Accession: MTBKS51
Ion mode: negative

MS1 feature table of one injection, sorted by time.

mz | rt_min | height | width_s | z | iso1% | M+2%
102.936 | 15.51 | 1.7e1 | 4 | - | - | -
458.321 | 15.51 | 7.1e0 | 4 | - | - | -
452.337 | 15.52 | 1.2e1 | 4 | - | - | -
144.923 | 15.53 | 2.7e1 | 14 | - | - | -
495.328 | 15.54 | 2.5e1 | 3 | - | - | -
698.518 | 15.54 | 2.4e1 | 3 | - | - | -
714.175 | 15.54 | 1.5e1 | 5 | - | - | -
312.742 | 15.54 | 9.1e0 | 4 | - | - | -
493.110 | 15.55 | 1.6e1 | 4 | - | - | -
241.794 | 15.55 | 1.5e1 | 5 | - | - | -
120.898 | 15.55 | 1.0e1 | 4 | - | - | -
903.673 | 15.56 | 3.7e1 | 4 | - | - | -
846.614 | 15.56 | 1.8e1 | 6 | - | - | -
805.596 | 15.56 | 1.2e1 | 6 | - | - | -
481.334 | 15.57 | 3.0e1 | 7 | 1 | 43 | -
216.856 | 15.57 | 2.6e1 | 7 | - | - | -
888.691 | 15.58 | 3.2e1 | 5 | - | - | -
308.747 | 15.58 | 2.3e1 | 10 | - | - | -
926.229 | 15.58 | 2.2e1 | 5 | - | - | -
127.872 | 15.58 | 1.7e1 | 9 | - | - | -
492.106 | 15.58 | 5.1e1 | 18 | - | - | -
195.812 | 15.58 | 3.8e1 | 12 | - | - | -
496.113 | 15.58 | 3.0e1 | 5 | - | - | -
496.335 | 15.58 | 1.4e1 | 3 | - | - | -
197.805 | 15.59 | 3.6e1 | 6 | - | - | -
234.820 | 15.60 | 2.2e1 | 7 | - | - | -
573.430 | 15.60 | 2.1e1 | 3 | - | - | -
569.382 | 15.60 | 1.5e1 | 3 | - | - | -
325.178 | 15.61 | 1.9e1 | 4 | - | - | -
135.900 | 15.61 | 9.1e0 | 4 | - | - | -
451.329 | 15.62 | 4.5e1 | 6 | - | - | -
1133.814 | 15.62 | 3.1e1 | 5 | - | - | -
714.167 | 15.62 | 1.8e1 | 4 | - | - | -
725.507 | 15.62 | 1.3e1 | 4 | - | - | -
101.931 | 15.63 | 3.0e1 | 20 | - | - | -
153.868 | 15.63 | 1.3e1 | 3 | - | - | -
192.831 | 15.63 | 1.3e1 | 3 | - | - | -
218.829 | 15.63 | 1.5e1 | 5 | - | - | -
272.785 | 15.63 | 1.3e1 | 8 | - | - | -
715.535 | 15.63 | 8.1e0 | 4 | - | - | -
241.790 | 15.64 | 1.5e1 | 3 | - | - | -
264.164 | 15.64 | 1.3e1 | 9 | - | - | -
125.927 | 15.65 | 3.5e1 | 32 | - | - | -
925.217 | 15.65 | 2.7e1 | 5 | - | - | -
713.192 | 15.65 | 2.3e1 | 4 | - | - | -
671.515 | 15.65 | 1.7e1 | 3 | - | - | -
465.337 | 15.66 | 5.0e1 | 11 | - | - | -
667.514 | 15.66 | 3.8e1 | 5 | - | - | -
293.176 | 15.66 | 3.5e1 | 6 | - | - | -
699.501 | 15.66 | 3.1e1 | 6 | - | - | -
1105.816 | 15.66 | 3.0e1 | 6 | - | - | -
670.500 | 15.66 | 2.5e1 | 3 | - | - | -
114.932 | 15.66 | 2.1e1 | 4 | - | - | -
425.257 | 15.66 | 1.8e1 | 9 | - | - | -
216.852 | 15.67 | 3.0e1 | 6 | - | - | -
199.800 | 15.67 | 2.3e1 | 4 | - | - | -
789.207 | 15.67 | 1.8e1 | 5 | - | - | -
831.620 | 15.68 | 2.0e1 | 4 | - | - | -
168.841 | 15.68 | 1.9e1 | 6 | - | - | -
485.283 | 15.69 | 4.5e1 | 5 | - | - | -
172.833 | 15.69 | 3.1e1 | 5 | - | - | -
904.695 | 15.69 | 2.7e1 | 7 | - | - | -
481.334 | 15.70 | 4.7e1 | 5 | - | - | -
197.809 | 15.70 | 4.6e1 | 12 | - | - | -
572.424 | 15.70 | 3.4e1 | 10 | - | - | -
367.218 | 15.70 | 9.1e0 | 4 | - | - | -
138.891 | 15.70 | 7.8e0 | 4 | - | - | -
208.820 | 15.71 | 2.5e1 | 5 | - | - | -
395.266 | 15.71 | 2.3e1 | 4 | - | - | -
123.901 | 15.71 | 1.1e1 | 7 | - | - | -
199.803 | 15.72 | 3.3e1 | 5 | - | - | -
236.818 | 15.72 | 1.1e1 | 5 | - | - | -
1133.816 | 15.73 | 3.4e1 | 3 | - | - | -
481.324 | 15.74 | 4.5e1 | 6 | - | - | -
234.819 | 15.74 | 2.3e1 | 3 | - | - | -
670.489 | 15.74 | 2.3e1 | 4 | - | - | -
125.871 | 15.74 | 1.4e1 | 5 | - | - | -
1134.794 | 15.75 | 2.7e1 | 3 | - | - | -
172.829 | 15.75 | 2.3e1 | 12 | - | - | -
406.267 | 15.76 | 3.5e1 | 12 | - | - | -
1106.802 | 15.76 | 3.3e1 | 7 | - | - | -
667.502 | 15.76 | 3.1e1 | 4 | - | - | -
725.493 | 15.76 | 1.9e1 | 6 | - | - | -
1119.795 | 15.76 | 1.0e1 | 4 | - | - | -
509.327 | 15.77 | 3.8e1 | 7 | 1 | 48 | -
637.145 | 15.77 | 1.4e1 | 5 | - | - | -
919.662 | 15.77 | 1.2e1 | 5 | - | - | -
527.438 | 15.77 | 1.1e1 | 3 | - | - | -
310.735 | 15.77 | 1.0e1 | 4 | - | - | -
924.693 | 15.77 | 1.0e1 | 4 | - | - | -
118.925 | 15.78 | 2.4e1 | 7 | - | - | -
713.171 | 15.79 | 2.7e1 | 7 | 3 | 109 | -
114.933 | 15.79 | 2.2e1 | 8 | - | - | -
916.700 | 15.79 | 1.6e1 | 6 | - | - | -
125.874 | 15.79 | 1.5e1 | 8 | - | - | -
903.674 | 15.80 | 5.3e1 | 11 | - | - | -
888.687 | 15.80 | 4.9e1 | 23 | - | - | -
164.835 | 15.80 | 2.7e1 | 3 | - | - | -
845.614 | 15.80 | 3.3e1 | 4 | - | - | -
925.222 | 15.80 | 2.7e1 | 6 | 1 | 70 | -
611.466 | 15.80 | 1.1e1 | 4 | - | - | -
671.499 | 15.81 | 1.8e1 | 5 | - | - | -
241.796 | 15.81 | 1.5e1 | 3 | - | - | -
531.107 | 15.81 | 1.4e1 | 6 | - | - | -
376.129 | 15.81 | 1.0e1 | 5 | - | - | -
496.106 | 15.82 | 3.4e1 | 5 | - | - | -
132.867 | 15.82 | 1.1e1 | 3 | - | - | -
255.231 | 15.83 | 2.2e1 | 8 | - | - | -
355.155 | 15.84 | 3.9e1 | 8 | - | - | -
495.102 | 15.84 | 2.2e1 | 4 | - | - | -
102.932 | 15.84 | 1.8e1 | 5 | - | - | -
809.368 | 15.84 | 1.5e1 | 4 | - | - | -
1026.506 | 15.84 | 1.2e1 | 6 | - | - | -
136.891 | 15.85 | 5.2e1 | 11 | - | - | -
325.181 | 15.85 | 2.3e1 | 3 | - | - | -
170.831 | 15.85 | 2.0e1 | 9 | - | - | -
356.160 | 15.85 | 2.0e1 | 5 | - | - | -
606.198 | 15.85 | 1.4e1 | 6 | - | - | -
155.860 | 15.85 | 1.8e1 | 3 | - | - | -
485.282 | 15.86 | 4.1e1 | 4 | - | - | -
153.871 | 15.86 | 2.4e1 | 7 | - | - | -
357.156 | 15.87 | 2.5e1 | 5 | - | - | -
451.335 | 15.88 | 5.5e1 | 12 | - | - | -
702.517 | 15.88 | 2.7e1 | 6 | - | - | -
144.924 | 15.89 | 3.3e1 | 10 | - | - | -
216.845 | 15.89 | 2.8e1 | 4 | - | - | -
234.815 | 15.89 | 2.5e1 | 5 | - | - | -
117.925 | 15.90 | 5.3e1 | 14 | - | - | -
466.339 | 15.90 | 3.0e1 | 7 | - | - | -
917.691 | 15.90 | 2.3e1 | 7 | - | - | -
457.306 | 15.90 | 1.8e1 | 3 | - | - | -
691.508 | 15.90 | 1.3e1 | 4 | - | - | -
495.325 | 15.91 | 3.7e1 | 6 | - | - | -
118.927 | 15.91 | 1.7e1 | 3 | - | - | -
243.790 | 15.91 | 9.1e0 | 2 | - | - | -
1106.802 | 15.91 | 4.1e1 | 4 | - | - | -
701.510 | 15.92 | 5.1e1 | 6 | - | - | -
144.922 | 15.92 | 3.0e1 | 11 | - | - | -
925.203 | 15.92 | 2.8e1 | 5 | - | - | -
381.282 | 15.92 | 2.2e1 | 7 | - | - | -
321.224 | 15.92 | 2.1e1 | 5 | - | - | -
669.496 | 15.93 | 5.2e1 | 31 | - | - | -
452.327 | 15.93 | 2.2e1 | 9 | - | - | -
667.505 | 15.93 | 2.1e1 | 6 | - | - | -
1105.824 | 15.94 | 4.6e1 | 11 | - | - | -
264.158 | 15.94 | 1.4e1 | 5 | - | - | -
789.211 | 15.94 | 1.0e1 | 3 | - | - | -
699.500 | 15.95 | 4.2e1 | 6 | - | - | -
494.105 | 15.95 | 3.9e1 | 5 | - | - | -
1027.562 | 15.95 | 1.9e1 | 5 | - | - | -
127.867 | 15.95 | 1.5e1 | 5 | - | - | -
168.837 | 15.95 | 1.0e1 | 4 | - | - | -
113.926 | 15.96 | 3.1e1 | 42 | - | - | -
905.694 | 15.96 | 1.4e1 | 4 | - | - | -
172.833 | 15.96 | 1.1e1 | 3 | - | - | -
733.453 | 15.96 | 2.3e1 | 4 | - | - | -
1133.803 | 15.97 | 4.0e1 | 6 | - | - | -
293.175 | 15.97 | 3.2e1 | 17 | - | - | -
199.850 | 15.98 | 5.3e1 | 4 | - | - | -
1107.844 | 15.98 | 2.6e1 | 4 | - | - | -
1028.523 | 15.98 | 1.9e1 | 3 | - | - | -
135.896 | 15.98 | 1.8e1 | 8 | - | - | -
491.386 | 15.98 | 1.5e1 | 4 | - | - | -
592.178 | 15.98 | 1.4e1 | 8 | - | - | -
485.290 | 15.99 | 4.3e1 | 6 | - | - | -
234.817 | 15.99 | 3.1e1 | 9 | - | - | -
1135.788 | 15.99 | 2.3e1 | 4 | - | - | -
832.608 | 15.99 | 1.8e1 | 4 | - | - | -
637.145 | 15.99 | 1.3e1 | 5 | - | - | -
141.867 | 16.00 | 1.9e1 | 6 | - | - | -
308.747 | 16.00 | 1.4e1 | 4 | - | - | -
781.372 | 16.00 | 1.4e1 | 6 | - | - | -
395.281 | 16.01 | 5.4e1 | 4 | - | - | -
1134.817 | 16.01 | 4.7e1 | 10 | - | - | -
555.430 | 16.02 | 2.1e1 | 6 | - | - | -
496.096 | 16.02 | 1.2e1 | 7 | - | - | -
523.339 | 16.02 | 2.6e1 | 6 | - | - | -
709.543 | 16.02 | 1.7e1 | 3 | - | - | -
888.676 | 16.03 | 5.3e1 | 5 | - | - | -
697.503 | 16.03 | 4.9e1 | 3 | - | - | -
485.282 | 16.03 | 4.3e1 | 11 | - | - | -
492.111 | 16.03 | 3.4e1 | 6 | - | - | -
670.508 | 16.03 | 2.9e1 | 7 | - | - | -
218.824 | 16.03 | 1.6e1 | 4 | - | - | -
507.378 | 16.03 | 1.3e1 | 5 | - | - | -
123.900 | 16.04 | 1.6e1 | 5 | - | - | -
114.938 | 16.06 | 1.8e1 | 5 | - | - | -
499.368 | 16.06 | 1.7e1 | 6 | - | - | -
155.866 | 16.06 | 1.5e1 | 5 | - | - | -
931.673 | 16.06 | 1.5e1 | 5 | - | - | -
425.371 | 16.07 | 2.8e1 | 5 | - | - | -
925.223 | 16.07 | 2.4e1 | 6 | - | - | -
1028.528 | 16.07 | 2.4e1 | 4 | - | - | -
699.518 | 16.07 | 3.9e1 | 5 | - | - | -
905.674 | 16.07 | 1.4e1 | 7 | - | - | -
494.096 | 16.08 | 3.4e1 | 8 | - | - | -
780.370 | 16.08 | 2.7e1 | 8 | - | - | -
486.273 | 16.08 | 1.7e1 | 5 | - | - | -
127.869 | 16.08 | 1.4e1 | 7 | - | - | -
606.173 | 16.08 | 1.2e1 | 6 | - | - | -
424.375 | 16.09 | 5.5e1 | 6 | - | - | -
125.875 | 16.09 | 1.9e1 | 6 | - | - | -
608.185 | 16.09 | 1.5e1 | 5 | - | - | -
208.822 | 16.09 | 1.5e1 | 6 | - | - | -
698.492 | 16.10 | 3.4e1 | 3 | - | - | -
492.104 | 16.10 | 2.7e1 | 4 | - | - | -
325.183 | 16.10 | 2.0e1 | 14 | - | - | -
155.870 | 16.10 | 1.8e1 | 10 | - | - | -
136.890 | 16.11 | 5.5e1 | 26 | - | - | -
1064.783 | 16.11 | 1.8e1 | 4 | - | - | -
496.320 | 16.11 | 1.2e1 | 5 | - | - | -
117.926 | 16.12 | 4.3e1 | 4 | - | - | -
1107.830 | 16.12 | 3.2e1 | 8 | - | - | -
144.919 | 16.12 | 2.8e1 | 4 | - | - | -
114.934 | 16.12 | 2.3e1 | 4 | - | - | -
840.388 | 16.12 | 1.2e1 | 3 | - | - | -
406.269 | 16.13 | 3.1e1 | 6 | - | - | -
293.175 | 16.13 | 2.2e1 | 4 | - | - | -
885.676 | 16.13 | 1.6e1 | 3 | - | - | -
927.232 | 16.14 | 1.4e1 | 6 | - | - | -
164.835 | 16.15 | 3.7e1 | 37 | - | - | -
740.447 | 16.15 | 1.4e1 | 3 | - | - | -
199.801 | 16.16 | 5.2e1 | 15 | - | - | -
199.851 | 16.16 | 4.8e1 | 4 | - | - | -
125.926 | 16.16 | 3.2e1 | 5 | - | - | -
713.508 | 16.16 | 2.5e1 | 4 | - | - | -
118.900 | 16.16 | 1.4e1 | 6 | - | - | -
101.930 | 16.17 | 3.9e1 | 3 | - | - | -
783.421 | 16.17 | 3.0e1 | 5 | - | - | -
543.422 | 16.17 | 2.1e1 | 5 | - | - | -
874.675 | 16.17 | 1.8e1 | 5 | - | - | -
714.172 | 16.17 | 1.6e1 | 4 | - | - | -
325.170 | 16.17 | 1.3e1 | 4 | - | - | -
941.706 | 16.17 | 8.1e0 | 3 | - | - | -
136.893 | 16.18 | 3.9e1 | 6 | - | - | -
845.346 | 16.18 | 2.7e1 | 4 | - | - | -
153.869 | 16.18 | 2.5e1 | 18 | - | - | -
707.507 | 16.18 | 2.3e1 | 6 | - | - | -
606.201 | 16.18 | 2.1e1 | 3 | - | - | -
848.351 | 16.18 | 1.7e1 | 5 | - | - | -
492.098 | 16.19 | 2.6e1 | 4 | - | - | -
713.184 | 16.19 | 2.3e1 | 9 | - | - | -
466.333 | 16.19 | 2.1e1 | 5 | - | - | -
515.306 | 16.19 | 1.4e1 | 4 | - | - | -
132.867 | 16.20 | 1.9e1 | 11 | - | - | -
919.699 | 16.20 | 1.1e1 | 6 | - | - | -
201.804 | 16.21 | 1.7e1 | 6 | - | - | -
219.843 | 16.22 | 5.4e1 | 19 | - | - | -
846.343 | 16.22 | 5.1e1 | 10 | - | - | -
773.403 | 16.22 | 4.4e1 | 11 | - | - | -
135.898 | 16.22 | 2.1e1 | 9 | - | - | -
184.864 | 16.22 | 2.0e1 | 5 | - | - | -
806.353 | 16.22 | 1.9e1 | 5 | - | - | -
125.875 | 16.22 | 1.6e1 | 3 | - | - | -
114.931 | 16.22 | 1.6e1 | 5 | - | - | -
784.376 | 16.22 | 1.6e1 | 5 | - | - | -
144.924 | 16.24 | 3.9e1 | 4 | - | - | -
698.488 | 16.24 | 3.1e1 | 5 | - | - | -
545.446 | 16.24 | 1.2e1 | 6 | - | - | -
774.392 | 16.24 | 3.7e1 | 5 | - | - | -
873.675 | 16.24 | 3.1e1 | 5 | - | - | -
468.322 | 16.24 | 2.9e1 | 11 | - | - | -
1135.819 | 16.24 | 2.8e1 | 9 | - | - | -
926.218 | 16.24 | 1.3e1 | 6 | - | - | -
575.442 | 16.25 | 4.6e1 | 5 | - | - | -
904.656 | 16.25 | 3.3e1 | 4 | - | - | -
739.445 | 16.25 | 2.9e1 | 4 | - | - | -
101.933 | 16.25 | 2.7e1 | 5 | - | - | -
780.391 | 16.25 | 1.7e1 | 4 | - | - | -
875.683 | 16.25 | 1.5e1 | 4 | - | - | -
916.701 | 16.26 | 3.7e1 | 5 | - | - | -
494.104 | 16.26 | 3.0e1 | 17 | - | - | -
118.928 | 16.26 | 1.8e1 | 5 | - | - | -
409.278 | 16.27 | 2.9e1 | 5 | - | - | -
889.681 | 16.27 | 2.8e1 | 4 | - | - | -
773.559 | 16.27 | 1.1e1 | 4 | - | - | -
846.603 | 16.28 | 5.5e1 | 24 | - | - | -
699.514 | 16.28 | 5.2e1 | 5 | - | - | -
772.399 | 16.28 | 5.2e1 | 9 | - | - | -
812.361 | 16.28 | 4.6e1 | 6 | 1 | 55 | -
1063.801 | 16.28 | 3.5e1 | 7 | - | - | -
628.446 | 16.28 | 2.9e1 | 4 | - | - | -
184.858 | 16.28 | 1.1e1 | 5 | - | - | -
888.691 | 16.29 | 4.7e1 | 10 | - | - | -
1077.800 | 16.29 | 2.6e1 | 6 | - | - | -
883.659 | 16.29 | 1.2e1 | 6 | - | - | -
117.925 | 16.29 | 4.7e1 | 4 | - | - | -
1029.511 | 16.29 | 2.1e1 | 4 | - | - | -
924.686 | 16.30 | 1.9e1 | 6 | - | - | -
223.836 | 16.30 | 1.6e1 | 3 | - | - | -
824.401 | 16.30 | 1.4e1 | 5 | - | - | -
782.407 | 16.31 | 2.8e1 | 5 | - | - | -
293.173 | 16.31 | 2.3e1 | 7 | - | - | -
899.663 | 16.31 | 1.8e1 | 3 | - | - | -
1149.833 | 16.31 | 1.7e1 | 8 | - | - | -
527.431 | 16.31 | 1.5e1 | 5 | - | - | -
725.497 | 16.31 | 1.2e1 | 4 | - | - | -
493.111 | 16.31 | 9.1e0 | 5 | - | - | -
453.338 | 16.32 | 5.7e1 | 4 | 1 | 43 | -
699.500 | 16.32 | 4.8e1 | 12 | - | - | -
1028.529 | 16.32 | 2.7e1 | 6 | 1 | 81 | -
874.667 | 16.32 | 2.5e1 | 7 | - | - | -
929.684 | 16.32 | 2.0e1 | 4 | - | - | -
918.661 | 16.32 | 1.7e1 | 4 | - | - | -
772.388 | 16.33 | 3.9e1 | 5 | - | - | -
774.384 | 16.33 | 3.6e1 | 5 | - | - | -
1119.819 | 16.33 | 2.9e1 | 3 | - | - | -
695.499 | 16.33 | 2.0e1 | 5 | - | - | -
135.889 | 16.33 | 1.8e1 | 3 | - | - | -
576.420 | 16.33 | 1.4e1 | 2 | - | - | -
1064.808 | 16.34 | 2.8e1 | 5 | - | - | -
832.606 | 16.34 | 2.2e1 | 5 | - | - | -
698.482 | 16.35 | 3.4e1 | 8 | - | - | -
113.921 | 16.35 | 2.4e1 | 4 | - | - | -
1049.798 | 16.35 | 2.3e1 | 4 | - | - | -
990.550 | 16.35 | 2.2e1 | 6 | - | - | -
1117.806 | 16.35 | 1.3e1 | 3 | - | - | -
1137.844 | 16.35 | 9.1e0 | 5 | - | - | -
199.849 | 16.35 | 4.4e1 | 13 | - | - | -
606.265 | 16.35 | 3.7e1 | 3 | - | - | -
727.499 | 16.35 | 2.6e1 | 4 | - | - | -
576.430 | 16.35 | 2.2e1 | 4 | - | - | -
221.841 | 16.37 | 4.0e1 | 17 | - | - | -
483.334 | 16.37 | 1.6e1 | 4 | - | - | -
885.673 | 16.38 | 2.3e1 | 7 | - | - | -
1139.769 | 16.38 | 1.4e1 | 4 | - | - | -
158.847 | 16.38 | 1.1e1 | 4 | - | - | -
1107.819 | 16.39 | 5.4e1 | 5 | - | - | -
943.517 | 16.39 | 3.3e1 | 4 | - | - | -
492.103 | 16.39 | 3.2e1 | 9 | - | - | -
715.495 | 16.39 | 2.4e1 | 3 | - | - | -
523.358 | 16.39 | 1.8e1 | 4 | - | - | -
802.401 | 16.39 | 9.8e0 | 6 | - | - | -
953.546 | 16.40 | 5.1e1 | 5 | - | - | -
773.410 | 16.40 | 3.0e1 | 4 | - | - | -
926.238 | 16.40 | 1.9e1 | 4 | - | - | -
249.143 | 16.40 | 1.7e1 | 3 | - | - | -
1121.826 | 16.40 | 1.4e1 | 9 | - | - | -
753.524 | 16.40 | 9.5e0 | 4 | - | - | -
575.437 | 16.40 | 5.6e1 | 12 | - | - | -
136.887 | 16.40 | 5.5e1 | 4 | - | - | -
874.675 | 16.40 | 4.3e1 | 7 | - | - | -
1135.814 | 16.40 | 4.0e1 | 6 | - | - | -
1026.545 | 16.40 | 3.3e1 | 5 | - | - | -
657.470 | 16.40 | 1.5e1 | 6 | - | - | -
925.201 | 16.40 | 1.4e1 | 4 | - | - | -
1065.782 | 16.41 | 2.1e1 | 4 | - | - | -
923.689 | 16.41 | 2.1e1 | 8 | - | - | -
930.659 | 16.41 | 2.1e1 | 6 | - | - | -
733.603 | 16.41 | 1.2e1 | 4 | - | - | -
916.681 | 16.43 | 4.3e1 | 10 | - | - | -
873.650 | 16.43 | 3.9e1 | 5 | - | - | -
881.479 | 16.43 | 2.5e1 | 3 | - | - | -
778.443 | 16.43 | 1.3e1 | 5 | - | - | -
1022.693 | 16.43 | 1.0e1 | 5 | - | - | -
424.333 | 16.44 | 3.9e1 | 3 | - | - | -
772.396 | 16.44 | 2.9e1 | 7 | - | - | -
620.183 | 16.44 | 2.8e1 | 6 | - | - | -
656.141 | 16.44 | 1.9e1 | 5 | - | - | -
937.671 | 16.44 | 1.3e1 | 7 | - | - | -
904.677 | 16.45 | 4.1e1 | 29 | - | - | -
221.841 | 16.46 | 4.5e1 | 3 | - | - | -
1063.803 | 16.46 | 3.9e1 | 10 | - | - | -
466.342 | 16.46 | 3.0e1 | 15 | - | - | -
125.925 | 16.46 | 2.8e1 | 6 | - | - | -
234.819 | 16.46 | 2.0e1 | 5 | - | - | -
919.673 | 16.46 | 1.4e1 | 5 | - | - | -
117.925 | 16.46 | 4.4e1 | 12 | - | - | -
1077.803 | 16.46 | 3.7e1 | 8 | - | - | -
482.321 | 16.46 | 3.0e1 | 4 | - | - | -
817.603 | 16.46 | 2.3e1 | 4 | - | - | -
622.173 | 16.46 | 1.9e1 | 4 | - | - | -
485.276 | 16.48 | 4.7e1 | 10 | - | - | -
153.868 | 16.48 | 3.0e1 | 13 | - | - | -
241.790 | 16.48 | 1.8e1 | 6 | - | - | -
234.822 | 16.48 | 1.8e1 | 6 | - | - | -
1155.798 | 16.48 | 1.3e1 | 6 | - | - | -
321.223 | 16.48 | 1.3e1 | 6 | - | - | -
494.108 | 16.49 | 2.8e1 | 5 | - | - | -
713.184 | 16.49 | 2.6e1 | 3 | - | - | -
931.660 | 16.49 | 2.5e1 | 3 | - | - | -
701.484 | 16.49 | 2.1e1 | 4 | - | - | -
738.339 | 16.49 | 1.4e1 | 5 | - | - | -
101.930 | 16.50 | 3.4e1 | 15 | - | - | -
486.294 | 16.50 | 2.1e1 | 11 | - | - | -
339.194 | 16.50 | 1.2e1 | 3 | - | - | -
164.836 | 16.51 | 5.0e1 | 9 | - | - | -
884.666 | 16.51 | 1.4e1 | 4 | - | - | -
615.465 | 16.51 | 2.4e1 | 7 | - | - | -
1121.814 | 16.51 | 1.7e1 | 5 | - | - | -
831.567 | 16.52 | 3.0e1 | 4 | - | - | -
482.329 | 16.52 | 2.6e1 | 4 | - | - | -
741.514 | 16.52 | 1.8e1 | 5 | - | - | -
740.330 | 16.52 | 1.7e1 | 4 | - | - | -
141.868 | 16.52 | 1.5e1 | 3 | - | - | -
818.583 | 16.52 | 1.4e1 | 3 | - | - | -
218.825 | 16.52 | 1.4e1 | 4 | - | - | -
808.357 | 16.53 | 3.8e1 | 6 | - | - | -
125.929 | 16.53 | 3.1e1 | 11 | - | - | -
1120.836 | 16.53 | 2.4e1 | 7 | - | - | -
